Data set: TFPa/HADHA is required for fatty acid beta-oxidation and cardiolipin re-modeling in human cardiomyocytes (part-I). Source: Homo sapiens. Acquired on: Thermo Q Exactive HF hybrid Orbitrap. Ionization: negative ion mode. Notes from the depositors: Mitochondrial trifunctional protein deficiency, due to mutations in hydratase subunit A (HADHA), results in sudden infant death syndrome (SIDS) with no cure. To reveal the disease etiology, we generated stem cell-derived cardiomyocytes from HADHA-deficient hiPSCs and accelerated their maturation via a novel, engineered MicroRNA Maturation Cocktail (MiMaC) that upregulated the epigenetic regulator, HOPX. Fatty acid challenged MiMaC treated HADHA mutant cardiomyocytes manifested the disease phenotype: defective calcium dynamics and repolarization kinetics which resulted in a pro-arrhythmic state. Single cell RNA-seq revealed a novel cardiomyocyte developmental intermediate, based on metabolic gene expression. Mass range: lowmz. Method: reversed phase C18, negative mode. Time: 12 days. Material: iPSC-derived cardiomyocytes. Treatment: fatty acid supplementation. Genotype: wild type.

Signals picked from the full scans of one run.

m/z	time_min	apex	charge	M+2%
359.171	12.53	1.7e5	-	-
157.086	12.53	1.5e5	-	-
286.112	12.54	1.1e6	-	-
197.048	12.54	3.9e5	-	-
113.060	12.54	3.5e5	-	-
305.161	12.54	2.4e5	-	-
217.028	12.54	2.1e5	-	-
238.932	12.54	1.7e5	-	-
257.239	12.54	1.4e5	-	-
213.149	12.54	1.4e5	-	-
239.096	12.55	6.8e5	-	-
159.011	12.55	5.1e5	-	-
135.894	12.55	3.8e5	-	-
199.170	12.55	2.5e5	-	-
394.288	12.55	2.4e5	-	-
150.889	12.55	2.0e5	-	-
403.197	12.55	1.9e5	-	-
204.940	12.55	1.9e5	-	-
155.865	12.55	1.8e5	-	-
241.958	12.55	1.8e5	-	-
202.857	12.55	1.7e5	-	-
115.039	12.55	1.7e5	-	-
117.924	12.55	1.6e5	-	-
199.097	12.55	1.6e5	-	-
139.075	12.55	1.4e5	-	-
137.891	12.55	1.2e5	-	-
136.891	12.55	1.1e6	-	-
117.918	12.55	3.9e5	-	-
244.953	12.55	3.4e5	-	-
137.060	12.55	1.6e5	-	-
211.097	12.55	1.6e5	-	-
363.257	12.55	1.6e5	-	-
387.956	12.56	9.0e5	-	-
198.864	12.56	4.0e5	-	-
142.943	12.56	3.1e5	-	-
153.868	12.56	2.8e5	-	-
481.331	12.56	1.7e5	-	-
395.192	12.56	1.6e5	-	-
212.016	12.57	6.4e5	-	-
202.030	12.57	3.2e5	-	-
